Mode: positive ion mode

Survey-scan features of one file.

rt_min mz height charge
0.70 146.169 2.5e2 -
0.72 223.994 5.6e2 -
0.72 200.977 4.4e2 -
0.72 198.946 3.5e2 1
0.72 112.011 3.0e2 -
0.72 111.015 2.9e2 -
0.72 640.881 2.2e2 1
0.72 225.994 2.1e2 1
0.72 224.998 2.1e2 -
0.73 182.968 3.1e2 -
0.73 128.025 1.9e2 -
0.74 114.104 4.3e2 -
0.74 131.132 4.3e2 -
0.75 116.075 1.9e2 -
0.76 320.871 8.7e2 -
0.76 322.872 4.2e2 -
0.78 542.731 9.9e2 -
0.78 544.732 5.0e2 -
0.78 1052.451 2.5e2 -
0.79 290.851 2.6e3 -
0.79 206.887 1.6e3 -
0.79 292.853 9.0e2 -
0.79 632.652 8.4e2 -
0.79 716.612 8.3e2 -
0.79 458.773 7.1e2 -
0.79 718.610 6.1e2 -
0.79 208.892 5.5e2 -
0.79 634.653 5.5e2 -
0.79 800.572 5.1e2 -
0.79 722.578 4.6e2 -
0.79 806.537 4.5e2 -
0.79 382.771 4.0e2 -
0.79 460.773 3.7e2 -
0.79 890.498 3.2e2 -
0.80 122.928 1.1e3 -
0.80 124.929 2.0e2 -
0.80 756.575 2.0e2 -
0.80 251.036 1.1e3 -
0.80 418.733 3.0e2 -
0.81 181.967 6.7e2 -
